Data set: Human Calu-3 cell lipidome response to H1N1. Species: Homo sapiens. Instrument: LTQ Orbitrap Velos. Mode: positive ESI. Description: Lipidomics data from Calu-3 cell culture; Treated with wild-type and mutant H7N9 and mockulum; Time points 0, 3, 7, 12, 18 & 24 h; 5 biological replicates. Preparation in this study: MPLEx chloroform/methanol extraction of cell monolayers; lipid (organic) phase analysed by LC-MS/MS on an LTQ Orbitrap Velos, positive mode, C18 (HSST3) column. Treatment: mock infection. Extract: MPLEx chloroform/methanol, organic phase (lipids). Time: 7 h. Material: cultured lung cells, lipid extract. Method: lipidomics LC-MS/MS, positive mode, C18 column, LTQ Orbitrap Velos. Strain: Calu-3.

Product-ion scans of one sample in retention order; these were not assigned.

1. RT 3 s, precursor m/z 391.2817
71.068 [8]
113.042 [26]
148.954 [77]
166.970 [17]
261.102 [22]
279.120 [100]

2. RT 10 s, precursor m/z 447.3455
85.056 [17]
99.046 [9]
141.076 [62]
149.007 [6]
289.068 [100]
307.151 [44]
386.892 [4]
402.166 [6]
406.017 [5]
428.664 [7]
429.497 [13]
430.982 [52]

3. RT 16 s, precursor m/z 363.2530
99.088 [26]
149.015 [15]
246.998 [100]
265.070 [27]
344.849 [18]
345.878 [8]

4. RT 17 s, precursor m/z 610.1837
147.065 [4]
149.045 [57]
167.055 [10]
221.084 [67]
225.044 [7]
239.094 [22]
266.998 [20]
268.978 [5]
281.051 [35]
285.009 [95]
299.061 [42]
326.966 [7]
344.977 [14]
355.070 [100]
400.984 [31]
415.035 [7]
418.994 [15]

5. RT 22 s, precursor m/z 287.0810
177.055 [100]
223.015 [5]
269.160 [12]
270.171 [7]

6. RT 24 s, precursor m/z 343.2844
101.091 [22]
113.130 [6]
118.980 [47]
142.920 [12]
199.093 [10]
217.051 [5]
231.114 [100]
240.301 [25]
241.124 [5]
243.128 [38]
251.123 [4]
266.875 [6]
269.274 [5]
283.097 [5]
287.269 [4]
297.148 [7]
298.310 [5]
299.186 [10]
299.971 [4]
300.924 [10]
301.868 [14]
306.925 [6]
313.120 [4]
325.005 [41]
326.206 [20]
326.898 [5]

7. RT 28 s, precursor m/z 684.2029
149.045 [33]
167.055 [5]
221.084 [47]
223.063 [5]
225.042 [32]
239.095 [12]
281.051 [12]
285.008 [19]
299.059 [13]
341.017 [75]
355.069 [78]
359.028 [100]
400.984 [12]
418.988 [6]
429.088 [39]
436.740 [4]

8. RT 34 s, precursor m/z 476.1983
369.040 [19]
434.782 [4]
443.154 [6]
458.013 [11]
459.138 [100]
459.769 [5]

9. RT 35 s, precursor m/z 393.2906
109.017 [4]
113.093 [19]
114.087 [13]
149.037 [45]
150.007 [27]
150.912 [22]
154.962 [5]
166.956 [9]
167.936 [5]
168.943 [4]
261.143 [6]
262.259 [15]
263.138 [24]
273.027 [4]
279.191 [19]
280.114 [46]
281.170 [100]
292.951 [6]
317.153 [8]
330.074 [6]
332.937 [5]
348.954 [8]
349.827 [5]
351.349 [6]
355.077 [6]
355.780 [6]
357.675 [4]
362.858 [5]
375.028 [65]
375.971 [27]
376.779 [5]

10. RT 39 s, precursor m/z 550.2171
106.883 [6]
149.044 [38]
167.054 [7]
168.074 [5]
168.826 [5]
198.894 [6]
213.938 [5]
221.084 [100]
225.042 [39]
239.095 [27]
281.051 [22]
295.104 [22]
299.060 [15]
336.277 [7]
355.069 [10]
369.124 [11]
470.831 [5]
483.488 [6]
529.872 [6]

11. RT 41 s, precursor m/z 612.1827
125.866 [5]
128.165 [5]
149.044 [19]
164.925 [6]
221.085 [33]
222.082 [5]
223.080 [16]
229.262 [5]
239.094 [9]
270.184 [5]
281.051 [8]
283.048 [11]
285.009 [23]
286.009 [6]
287.007 [20]
299.061 [12]
300.067 [6]
301.059 [15]
323.654 [4]
344.659 [4]
355.070 [59]
356.070 [35]
357.067 [100]
402.984 [14]
453.801 [5]
584.438 [5]

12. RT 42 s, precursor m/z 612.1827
221.013 [5]
222.125 [4]
280.968 [5]
282.948 [5]
355.049 [50]
356.064 [38]
357.008 [100]
373.017 [5]
579.230 [8]
593.985 [8]
595.061 [9]

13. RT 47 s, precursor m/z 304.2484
104.004 [6]
151.110 [4]
162.923 [10]
205.056 [10]
209.183 [8]
215.063 [10]
216.253 [10]
223.908 [7]
243.930 [8]
245.942 [9]
246.925 [4]
248.125 [6]
255.992 [5]
258.165 [11]
260.036 [4]
260.961 [12]
261.958 [5]
262.897 [30]
263.873 [4]
268.173 [7]
273.965 [7]
286.245 [46]
287.128 [100]
287.870 [7]

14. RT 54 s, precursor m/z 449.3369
109.024 [31]
141.131 [8]
144.853 [5]
149.034 [6]
290.023 [12]
296.951 [10]
308.177 [7]
309.234 [6]
315.121 [8]
343.786 [5]
351.165 [6]
361.710 [11]
364.797 [6]
367.086 [6]
369.054 [5]
371.321 [9]
386.764 [5]
388.905 [15]
392.983 [7]
404.015 [14]
405.062 [16]
405.978 [6]
407.674 [10]
413.754 [8]
421.003 [4]
431.018 [100]
431.962 [38]
433.054 [82]
440.348 [11]

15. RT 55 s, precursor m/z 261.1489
107.017 [16]
159.090 [6]
161.975 [5]
176.092 [5]
185.165 [4]
191.248 [10]
200.893 [25]
207.245 [5]
215.199 [22]
215.958 [10]
216.818 [78]
217.916 [49]
218.967 [19]
219.900 [26]
229.103 [5]
233.214 [13]
234.917 [7]
243.107 [100]
244.113 [19]

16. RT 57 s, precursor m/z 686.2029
206.978 [5]
340.935 [7]
342.980 [12]
355.118 [15]
355.997 [6]
357.122 [20]
429.156 [62]
430.133 [31]
431.077 [100]
447.210 [4]
579.149 [4]
653.328 [5]
668.035 [21]
668.953 [26]

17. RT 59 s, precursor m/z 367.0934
175.164 [5]
308.966 [100]
331.144 [4]
339.068 [4]
340.082 [39]
349.105 [19]
350.075 [5]

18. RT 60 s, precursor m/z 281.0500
95.085 [2]
106.886 [2]
108.858 [2]
109.101 [3]
145.810 [2]
210.128 [5]
213.785 [2]
245.229 [2]
263.236 [3]
281.051 [100]

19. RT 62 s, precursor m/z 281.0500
97.133 [5]
125.105 [4]
135.102 [6]
169.167 [10]
179.150 [6]
205.170 [7]
206.126 [5]
207.048 [10]
209.155 [6]
210.203 [26]
221.211 [7]
222.915 [12]
235.006 [9]
236.914 [19]
237.982 [4]
239.248 [7]
239.867 [30]
245.205 [28]
263.115 [100]
263.960 [16]

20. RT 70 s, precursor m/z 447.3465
99.108 [16]
141.140 [54]
149.102 [6]
289.072 [100]
307.120 [59]
387.005 [5]
410.840 [5]
429.033 [9]
430.953 [42]

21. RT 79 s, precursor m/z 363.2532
99.094 [26]
148.923 [26]
247.050 [100]
265.078 [26]
344.991 [25]

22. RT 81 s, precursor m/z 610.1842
149.045 [49]
167.056 [10]
221.084 [63]
225.042 [5]
239.095 [22]
266.999 [15]
281.050 [34]
285.009 [89]
299.062 [37]
326.967 [4]
344.976 [15]
355.069 [100]
400.984 [23]
415.038 [7]
418.993 [10]

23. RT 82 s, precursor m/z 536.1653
147.065 [5]
149.045 [63]
167.055 [12]
221.084 [15]
223.063 [11]
239.095 [5]
281.051 [100]
299.061 [97]
326.966 [5]
341.017 [13]
344.977 [23]
359.028 [17]
415.036 [54]

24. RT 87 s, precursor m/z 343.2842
101.064 [9]
119.040 [24]
142.953 [4]
225.117 [6]
231.193 [100]
240.252 [22]
243.089 [38]
245.223 [7]
269.257 [5]
280.937 [5]
283.032 [6]
298.894 [9]
299.842 [6]
301.913 [18]
313.001 [6]
313.946 [5]
325.117 [38]
326.055 [10]

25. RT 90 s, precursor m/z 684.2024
92.063 [5]
149.045 [50]
159.206 [4]
167.055 [7]
207.031 [5]
221.084 [48]
225.042 [31]
239.095 [17]
267.001 [6]
281.051 [15]
285.009 [36]
299.062 [22]
324.985 [5]
341.017 [70]
342.907 [5]
355.070 [27]
359.028 [100]
365.035 [4]
400.984 [14]
418.998 [9]
606.275 [5]
608.268 [4]

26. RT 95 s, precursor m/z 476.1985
220.972 [11]
369.060 [26]
434.779 [7]
443.177 [8]
458.028 [18]
459.097 [100]

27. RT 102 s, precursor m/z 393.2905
139.072 [4]
148.965 [57]
150.032 [55]
151.109 [36]
166.949 [10]
169.109 [14]
237.025 [7]
262.319 [16]
263.213 [14]
263.921 [5]
279.148 [12]
280.194 [60]
281.158 [100]
283.018 [10]
295.033 [6]
295.976 [6]
304.798 [5]
305.834 [7]
319.953 [7]
331.950 [11]
333.009 [18]
333.850 [8]
337.319 [10]
348.847 [6]
349.742 [14]
350.777 [6]
351.834 [12]
352.997 [20]
355.002 [6]
357.210 [8]
358.084 [6]
366.809 [6]
373.045 [6]
375.101 [87]
376.132 [34]
376.861 [12]

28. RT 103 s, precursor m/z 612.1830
106.010 [5]
128.100 [4]
149.045 [23]
151.041 [6]
207.961 [6]
221.084 [32]
222.085 [9]
223.080 [14]
239.094 [13]
266.745 [5]
280.324 [5]
281.051 [15]
282.048 [5]
283.045 [5]
285.010 [24]
286.011 [10]
287.009 [17]
299.061 [16]
301.059 [9]
303.208 [6]
315.054 [5]
320.716 [5]
355.070 [55]
356.071 [42]
357.068 [100]
361.153 [6]
380.159 [5]
402.983 [15]
417.037 [16]
530.328 [5]
550.753 [6]
593.775 [5]

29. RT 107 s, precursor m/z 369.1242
149.045 [24]
281.050 [12]
299.061 [10]
327.078 [93]
369.125 [100]

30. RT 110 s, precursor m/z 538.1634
281.072 [6]
283.092 [6]
505.113 [23]
519.973 [12]
521.119 [100]
